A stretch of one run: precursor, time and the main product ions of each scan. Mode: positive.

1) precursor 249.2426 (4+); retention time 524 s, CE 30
{140.144, 100%}, {141.147, 8%}, {161.097, 8%}, {204.137, 7%}, {302.280, 12%}, {302.784, 5%}, {358.341, 21%}, {358.845, 6%}, {464.418, 26%}, {465.425, 9%}, {490.437, 7%}, {576.545, 14%}, {577.544, 5%}, {603.561, 7%}

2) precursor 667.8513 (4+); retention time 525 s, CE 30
{217.082, 51%}, {232.111, 43%}, {235.094, 100%}, {240.134, 27%}, {483.766, 63%}, {507.777, 32%}, {543.312, 31%}, {693.708, 36%}, {694.037, 57%}, {829.410, 29%}, {966.522, 96%}, {967.517, 47%}, {1040.570, 32%}, {1207.678, 30%}

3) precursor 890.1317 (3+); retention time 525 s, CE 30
{217.082, 44%}, {232.111, 100%}, {235.091, 78%}, {473.256, 49%}, {483.758, 41%}, {543.312, 40%}, {694.054, 33%}, {966.519, 53%}, {1040.061, 37%}, {1161.142, 31%}, {1321.727, 33%}, {1555.796, 52%}, {1556.786, 48%}, {1557.777, 37%}

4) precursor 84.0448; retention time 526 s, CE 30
{53.003, 1%}, {55.055, 9%}, {56.050, 21%}, {71.952, 1%}, {84.045, 100%}

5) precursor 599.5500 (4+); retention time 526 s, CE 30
{267.101, 40%}, {372.198, 22%}, {403.245, 22%}, {518.280, 100%}, {535.306, 31%}, {554.273, 25%}, {562.786, 50%}, {563.281, 24%}, {568.271, 23%}, {628.348, 24%}, {631.662, 29%}, {677.349, 27%}, {947.483, 23%}, {973.482, 22%}

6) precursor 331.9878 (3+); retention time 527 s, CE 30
{98.984, 5%}, {111.044, 5%}, {140.144, 100%}, {141.147, 9%}, {371.851, 12%}, {372.348, 6%}, {427.908, 12%}, {428.412, 7%}, {464.418, 5%}, {603.550, 21%}, {604.563, 7%}, {715.674, 20%}, {716.692, 9%}, {742.692, 5%}

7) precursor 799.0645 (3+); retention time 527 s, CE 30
{518.267, 83%}, {554.271, 62%}, {554.769, 34%}, {562.783, 100%}, {563.281, 31%}, {619.319, 29%}, {761.404, 32%}, {908.508, 33%}, {972.474, 28%}, {1066.579, 90%}, {1067.572, 55%}, {1130.573, 69%}, {1131.548, 35%}, {1179.674, 30%}

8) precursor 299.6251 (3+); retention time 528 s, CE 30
{69.526, 27%}, {89.061, 8%}, {133.087, 12%}, {140.144, 100%}, {141.147, 10%}, {272.857, 5%}, {283.264, 6%}, {285.863, 6%}, {323.305, 6%}, {367.329, 6%}, {506.467, 34%}, {507.474, 8%}, {618.589, 10%}, {645.591, 7%}

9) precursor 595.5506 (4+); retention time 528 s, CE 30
{196.916, 56%}, {230.526, 57%}, {243.819, 61%}, {275.097, 55%}, {377.408, 57%}, {392.756, 63%}, {518.269, 100%}, {562.786, 79%}, {633.322, 77%}, {677.349, 71%}, {761.384, 65%}, {765.405, 89%}, {842.638, 61%}, {1547.969, 72%}

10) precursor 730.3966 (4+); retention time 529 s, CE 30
{213.159, 100%}, {869.798, 79%}, {870.127, 74%}, {870.441, 61%}, {903.148, 68%}, {904.469, 71%}, {968.037, 76%}, {968.511, 86%}, {969.028, 66%}, {1024.543, 54%}, {1117.092, 57%}, {1117.592, 63%}, {1167.620, 78%}, {1219.618, 79%}

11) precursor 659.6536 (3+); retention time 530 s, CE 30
{136.075, 66%}, {209.092, 30%}, {226.118, 61%}, {251.106, 31%}, {750.297, 37%}, {756.425, 42%}, {800.402, 30%}, {800.897, 27%}, {814.386, 40%}, {885.474, 41%}, {956.501, 67%}, {1027.545, 44%}, {1114.555, 100%}, {1115.577, 64%}

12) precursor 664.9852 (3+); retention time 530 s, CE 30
{209.092, 59%}, {226.118, 87%}, {244.130, 50%}, {267.101, 57%}, {462.166, 46%}, {733.293, 36%}, {750.308, 46%}, {901.459, 41%}, {908.509, 56%}, {972.503, 46%}, {979.531, 51%}, {1066.569, 81%}, {1067.572, 50%}, {1130.565, 100%}

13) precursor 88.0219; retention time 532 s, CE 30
{56.050, 5%}, {68.050, 3%}, {69.071, 10%}, {70.066, 100%}, {72.999, 8%}

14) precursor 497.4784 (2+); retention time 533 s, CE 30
{140.144, 100%}, {141.147, 6%}, {440.915, 5%}, {441.416, 7%}, {497.475, 9%}, {603.547, 7%}, {715.671, 12%}, {716.669, 4%}, {742.691, 24%}, {743.686, 9%}, {854.814, 28%}, {855.812, 15%}, {880.822, 4%}

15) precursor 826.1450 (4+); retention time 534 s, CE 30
{246.076, 100%}, {263.101, 85%}, {266.123, 34%}, {270.183, 35%}, {280.129, 77%}, {325.187, 42%}, {592.329, 37%}, {663.358, 71%}, {762.421, 54%}, {876.745, 32%}, {947.455, 38%}, {1002.459, 38%}, {1019.532, 33%}, {1089.985, 37%}

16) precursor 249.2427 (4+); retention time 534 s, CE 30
{105.034, 10%}, {140.144, 100%}, {141.147, 10%}, {161.097, 8%}, {204.137, 6%}, {217.989, 7%}, {235.999, 7%}, {302.280, 16%}, {358.342, 17%}, {358.845, 10%}, {464.417, 27%}, {465.425, 9%}, {576.549, 20%}, {577.544, 7%}

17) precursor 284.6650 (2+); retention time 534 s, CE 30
{58.066, 8%}, {70.554, 5%}, {72.082, 26%}, {120.081, 100%}, {121.084, 7%}, {140.144, 7%}, {166.087, 15%}, {287.150, 29%}, {288.155, 4%}, {304.177, 24%}, {375.247, 4%}, {404.230, 4%}, {421.254, 24%}, {422.255, 5%}

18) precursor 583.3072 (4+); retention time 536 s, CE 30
{171.113, 10%}, {228.135, 30%}, {299.174, 12%}, {619.363, 11%}, {716.411, 100%}, {717.411, 32%}, {815.474, 15%}, {858.949, 8%}, {886.504, 28%}, {887.505, 9%}, {894.974, 12%}, {1014.610, 10%}, {1203.549, 10%}, {1204.539, 9%}

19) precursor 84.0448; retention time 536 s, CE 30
{55.055, 13%}, {56.050, 21%}, {71.952, 1%}, {84.045, 100%}

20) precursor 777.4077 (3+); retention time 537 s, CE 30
{171.114, 13%}, {228.135, 48%}, {299.173, 19%}, {313.224, 17%}, {716.411, 100%}, {717.414, 36%}, {815.473, 23%}, {886.501, 36%}, {887.525, 18%}, {894.462, 13%}, {995.516, 14%}, {996.019, 14%}, {1014.604, 20%}, {1203.550, 12%}

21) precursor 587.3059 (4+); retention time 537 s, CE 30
{171.113, 14%}, {228.134, 21%}, {358.710, 16%}, {507.810, 8%}, {619.348, 10%}, {699.374, 7%}, {716.412, 100%}, {717.414, 29%}, {718.419, 8%}, {815.474, 20%}, {886.506, 27%}, {887.505, 10%}, {1014.610, 12%}, {1219.547, 11%}

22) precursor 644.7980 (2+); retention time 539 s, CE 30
{101.072, 21%}, {102.055, 22%}, {114.055, 36%}, {130.049, 28%}, {133.060, 31%}, {148.060, 97%}, {219.098, 74%}, {229.082, 53%}, {244.093, 100%}, {246.109, 40%}, {357.143, 82%}, {470.227, 45%}, {488.198, 25%}, {553.261, 25%}

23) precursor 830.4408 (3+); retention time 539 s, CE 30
{195.075, 22%}, {213.089, 36%}, {230.115, 77%}, {262.105, 30%}, {358.169, 43%}, {359.154, 100%}, {458.222, 22%}, {769.435, 25%}, {906.489, 20%}, {1005.562, 24%}, {1104.630, 37%}, {1105.614, 28%}, {1462.772, 27%}, {1463.766, 28%}

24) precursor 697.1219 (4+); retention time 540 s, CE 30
{200.139, 72%}, {201.088, 100%}, {237.138, 15%}, {258.146, 14%}, {633.337, 18%}, {749.431, 15%}, {756.407, 18%}, {844.428, 17%}, {949.450, 15%}, {1029.547, 17%}, {1039.552, 15%}, {1078.540, 18%}, {1090.600, 19%}, {1204.658, 16%}

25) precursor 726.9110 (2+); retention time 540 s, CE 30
{129.102, 18%}, {186.124, 11%}, {187.108, 29%}, {215.102, 22%}, {283.142, 8%}, {330.133, 26%}, {543.360, 6%}, {753.499, 100%}, {754.501, 29%}, {938.611, 12%}, {1052.645, 11%}, {1054.623, 5%}, {1238.715, 6%}, {1319.724, 5%}

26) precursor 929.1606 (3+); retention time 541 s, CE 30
{200.139, 100%}, {201.087, 80%}, {204.254, 29%}, {231.125, 49%}, {762.401, 34%}, {949.450, 49%}, {1104.602, 43%}

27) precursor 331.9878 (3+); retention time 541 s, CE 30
{98.984, 6%}, {140.144, 100%}, {141.147, 8%}, {371.851, 10%}, {372.348, 5%}, {427.908, 11%}, {428.412, 7%}, {464.418, 5%}, {603.550, 19%}, {604.564, 7%}, {715.674, 18%}, {716.691, 9%}, {741.696, 4%}, {742.692, 5%}

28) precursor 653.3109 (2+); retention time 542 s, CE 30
{101.071, 33%}, {102.055, 24%}, {114.055, 31%}, {130.050, 18%}, {133.060, 19%}, {148.059, 89%}, {219.098, 72%}, {229.082, 37%}, {244.093, 100%}, {246.110, 29%}, {357.137, 58%}, {470.224, 28%}, {571.264, 26%}, {682.292, 26%}

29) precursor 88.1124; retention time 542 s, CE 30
{56.050, 4%}, {69.071, 3%}, {70.066, 100%}, {72.999, 9%}

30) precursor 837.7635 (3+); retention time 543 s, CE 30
{207.113, 52%}, {226.119, 91%}, {227.102, 34%}, {233.093, 18%}, {235.108, 25%}, {244.129, 77%}, {250.120, 100%}, {297.157, 19%}, {326.169, 22%}, {350.134, 36%}, {753.064, 21%}, {1017.528, 20%}, {1018.027, 24%}, {1025.517, 17%}

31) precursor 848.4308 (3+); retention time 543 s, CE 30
{185.129, 100%}, {186.122, 17%}, {203.104, 14%}, {216.133, 37%}, {231.098, 28%}, {239.149, 14%}, {247.142, 14%}, {276.135, 41%}, {284.197, 47%}, {378.167, 14%}, {524.273, 30%}, {611.313, 22%}, {1357.626, 15%}, {1615.736, 14%}

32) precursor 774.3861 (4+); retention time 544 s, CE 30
{221.127, 64%}, {247.128, 82%}, {844.426, 83%}, {862.441, 96%}, {863.455, 49%}, {901.459, 69%}, {907.782, 51%}, {944.805, 53%}, {950.477, 73%}, {950.811, 47%}, {993.991, 95%}, {994.491, 100%}, {995.006, 76%}, {1028.545, 44%}

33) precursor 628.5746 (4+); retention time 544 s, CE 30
{207.113, 100%}, {226.118, 65%}, {227.102, 59%}, {242.188, 34%}, {244.130, 42%}, {250.123, 93%}, {326.174, 37%}, {350.136, 25%}, {577.307, 25%}, {786.895, 29%}, {803.396, 27%}, {836.432, 25%}, {886.453, 23%}, {1017.528, 25%}

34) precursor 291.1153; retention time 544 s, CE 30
{58.066, 5%}, {87.027, 4%}, {115.021, 3%}, {140.144, 4%}, {159.091, 100%}, {160.096, 4%}, {291.117, 7%}

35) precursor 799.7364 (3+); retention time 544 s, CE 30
{166.085, 63%}, {187.145, 66%}, {212.103, 34%}, {231.111, 22%}, {276.134, 100%}, {277.116, 55%}, {295.141, 25%}, {445.268, 26%}, {462.279, 23%}, {579.365, 25%}, {767.417, 22%}, {889.540, 41%}, {1002.610, 27%}, {1534.825, 25%}

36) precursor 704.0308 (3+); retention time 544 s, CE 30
{223.092, 27%}, {239.149, 24%}, {240.134, 20%}, {577.320, 85%}, {578.321, 35%}, {666.399, 18%}, {839.838, 17%}, {878.398, 24%}, {935.423, 100%}, {936.433, 58%}, {1048.506, 71%}, {1049.509, 38%}, {1119.543, 63%}, {1120.546, 33%}

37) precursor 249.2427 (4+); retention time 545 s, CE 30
{71.544, 5%}, {140.144, 100%}, {141.147, 9%}, {161.097, 13%}, {204.137, 6%}, {302.280, 12%}, {302.784, 7%}, {358.345, 15%}, {358.845, 10%}, {464.418, 27%}, {465.416, 7%}, {490.437, 5%}, {576.549, 16%}, {577.544, 6%}

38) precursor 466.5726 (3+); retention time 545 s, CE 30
{129.102, 26%}, {134.046, 15%}, {136.076, 10%}, {186.124, 20%}, {235.145, 12%}, {263.138, 11%}, {331.176, 11%}, {349.187, 17%}, {448.259, 11%}, {581.288, 16%}, {591.253, 100%}, {592.249, 31%}, {704.339, 25%}, {705.341, 9%}

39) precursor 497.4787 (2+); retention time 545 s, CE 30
{120.081, 5%}, {140.144, 100%}, {141.147, 7%}, {441.416, 6%}, {441.918, 5%}, {497.475, 10%}, {603.561, 10%}, {715.687, 5%}, {742.690, 19%}, {743.686, 7%}, {854.818, 35%}, {855.809, 20%}, {880.823, 5%}, {881.840, 7%}

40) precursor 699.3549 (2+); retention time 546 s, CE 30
{129.102, 100%}, {136.076, 53%}, {186.124, 78%}, {235.146, 39%}, {574.295, 53%}, {583.302, 45%}, {583.808, 29%}, {591.254, 61%}, {704.333, 31%}, {817.428, 58%}, {874.446, 56%}, {875.453, 29%}, {891.464, 43%}, {1002.525, 41%}

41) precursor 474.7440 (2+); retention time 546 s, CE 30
{70.066, 39%}, {84.081, 18%}, {86.097, 60%}, {102.055, 15%}, {129.102, 22%}, {130.065, 13%}, {132.102, 40%}, {159.091, 87%}, {170.061, 100%}, {227.102, 37%}, {243.134, 24%}, {356.146, 26%}, {487.240, 48%}, {488.240, 12%}

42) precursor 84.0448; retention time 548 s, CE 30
{55.055, 19%}, {56.050, 19%}, {56.966, 1%}, {71.952, 2%}, {84.045, 100%}

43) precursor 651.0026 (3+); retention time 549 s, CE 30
{136.075, 100%}, {157.134, 41%}, {185.129, 82%}, {223.624, 15%}, {233.151, 33%}, {276.135, 16%}, {284.197, 27%}, {303.174, 14%}, {754.969, 16%}, {827.420, 19%}, {875.688, 17%}, {957.435, 20%}, {985.959, 17%}, {1047.481, 17%}

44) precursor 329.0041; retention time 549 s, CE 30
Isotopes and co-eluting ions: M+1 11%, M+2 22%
{57.071, 3%}, {75.027, 6%}, {93.037, 4%}, {98.985, 100%}, {174.991, 8%}

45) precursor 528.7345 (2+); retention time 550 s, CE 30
{84.045, 24%}, {86.097, 93%}, {101.072, 32%}, {102.055, 61%}, {120.081, 67%}, {132.102, 51%}, {136.076, 100%}, {141.066, 41%}, {159.076, 50%}, {187.072, 42%}, {205.098, 21%}, {226.083, 29%}, {243.134, 19%}, {276.130, 20%}

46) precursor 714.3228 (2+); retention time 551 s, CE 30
{120.081, 100%}, {177.102, 16%}, {217.133, 69%}, {245.128, 36%}, {253.118, 21%}, {334.139, 16%}, {350.174, 48%}, {979.443, 17%}, {1007.458, 37%}, {1050.496, 64%}, {1051.479, 20%}, {1078.492, 47%}, {1079.482, 21%}, {1094.505, 34%}

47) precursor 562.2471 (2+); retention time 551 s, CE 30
{86.097, 71%}, {120.081, 100%}, {166.087, 94%}, {187.108, 8%}, {201.123, 7%}, {215.103, 19%}, {221.092, 13%}, {229.118, 15%}, {235.108, 28%}, {246.077, 17%}, {281.115, 38%}, {295.103, 14%}, {302.095, 8%}, {410.129, 9%}

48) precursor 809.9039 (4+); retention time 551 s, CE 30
{230.148, 40%}, {247.127, 65%}, {901.459, 58%}, {938.474, 45%}, {938.993, 49%}, {960.477, 44%}, {986.487, 59%}, {993.992, 72%}, {994.490, 75%}, {995.005, 44%}, {995.482, 38%}, {997.839, 50%}, {1004.511, 100%}, {1005.537, 39%}

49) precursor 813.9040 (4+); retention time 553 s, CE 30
{230.151, 43%}, {247.131, 70%}, {507.929, 38%}, {761.384, 43%}, {909.938, 46%}, {946.487, 56%}, {946.985, 62%}, {986.487, 54%}, {1002.008, 45%}, {1003.514, 59%}, {1004.510, 100%}, {1005.537, 61%}, {1048.510, 42%}, {2136.938, 49%}

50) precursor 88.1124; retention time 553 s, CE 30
{56.050, 4%}, {70.066, 100%}, {72.081, 4%}, {72.999, 11%}

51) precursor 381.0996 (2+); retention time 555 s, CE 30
{114.038, 14%}, {130.049, 8%}, {160.043, 100%}, {174.059, 16%}, {176.071, 8%}, {177.033, 9%}, {189.070, 7%}, {217.064, 20%}, {231.045, 13%}, {235.019, 7%}, {245.059, 35%}, {298.053, 17%}, {307.112, 8%}, {309.129, 8%}

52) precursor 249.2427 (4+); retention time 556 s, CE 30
{71.330, 6%}, {140.144, 100%}, {141.147, 11%}, {161.097, 10%}, {204.137, 10%}, {302.279, 14%}, {358.343, 10%}, {358.845, 7%}, {464.417, 26%}, {465.425, 8%}, {576.545, 15%}, {577.544, 6%}, {602.564, 7%}, {603.561, 8%}

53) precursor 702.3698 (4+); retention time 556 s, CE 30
{231.172, 67%}, {239.115, 70%}, {266.160, 96%}, {336.128, 90%}, {354.139, 100%}, {482.237, 77%}, {608.838, 58%}, {662.595, 88%}, {662.852, 74%}, {783.407, 68%}, {816.066, 60%}, {821.758, 62%}, {822.087, 73%}, {997.507, 68%}

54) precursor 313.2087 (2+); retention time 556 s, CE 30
{73.029, 8%}, {80.055, 13%}, {86.097, 88%}, {87.045, 7%}, {89.060, 100%}, {91.054, 11%}, {102.068, 18%}, {124.081, 10%}, {129.066, 6%}, {133.086, 63%}, {146.094, 6%}, {155.099, 7%}, {177.113, 19%}, {242.152, 14%}

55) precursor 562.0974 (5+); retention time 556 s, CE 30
{239.114, 67%}, {266.159, 84%}, {327.710, 67%}, {354.141, 81%}, {482.238, 64%}, {530.485, 100%}, {589.318, 81%}, {589.658, 63%}, {608.584, 60%}, {608.841, 61%}, {613.325, 65%}, {637.828, 88%}, {638.080, 79%}, {822.073, 69%}

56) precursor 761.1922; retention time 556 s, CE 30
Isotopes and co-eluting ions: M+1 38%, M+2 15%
{130.050, 24%}, {145.062, 9%}, {160.043, 9%}, {176.072, 19%}, {177.033, 33%}, {217.064, 15%}, {231.045, 44%}, {235.019, 21%}, {265.030, 7%}, {295.074, 16%}, {297.089, 10%}, {298.053, 100%}, {473.121, 8%}, {527.121, 14%}

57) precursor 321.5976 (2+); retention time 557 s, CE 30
{71.090, 6%}, {76.022, 10%}, {91.054, 11%}, {114.038, 22%}, {160.043, 100%}, {161.046, 6%}, {162.022, 11%}, {179.049, 16%}, {217.064, 12%}, {218.059, 25%}, {233.059, 14%}, {290.095, 8%}, {308.095, 7%}, {336.101, 16%}

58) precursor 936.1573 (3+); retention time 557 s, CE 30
{239.114, 63%}, {266.160, 88%}, {310.115, 65%}, {336.128, 78%}, {354.140, 100%}, {482.236, 76%}, {529.376, 71%}, {822.072, 68%}, {962.990, 68%}, {1097.567, 59%}, {1098.083, 76%}, {1098.563, 70%}, {1163.129, 58%}, {1163.615, 80%}

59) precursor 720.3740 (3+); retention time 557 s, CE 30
{242.113, 17%}, {311.122, 100%}, {312.129, 14%}, {313.152, 26%}, {589.833, 20%}, {590.336, 15%}, {710.393, 29%}, {710.899, 14%}, {745.919, 18%}, {746.401, 14%}, {1150.666, 30%}, {1151.664, 21%}, {1178.674, 61%}, {1179.671, 41%}

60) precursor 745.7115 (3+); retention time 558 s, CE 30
{201.088, 49%}, {272.088, 44%}, {290.099, 86%}, {295.127, 100%}, {385.140, 50%}, {403.141, 66%}, {516.226, 45%}, {871.473, 45%}, {957.014, 46%}, {957.512, 53%}, {971.003, 56%}, {971.498, 45%}, {972.008, 44%}, {1198.650, 43%}

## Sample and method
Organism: Homo sapiens
MS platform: Agilent 6545 QTOF
Material: breast cancer cells
Strain: MDA-MB-231
Genotype: KDM2B knockdown (shKDM2B)
Extract: 80% methanol
Sample: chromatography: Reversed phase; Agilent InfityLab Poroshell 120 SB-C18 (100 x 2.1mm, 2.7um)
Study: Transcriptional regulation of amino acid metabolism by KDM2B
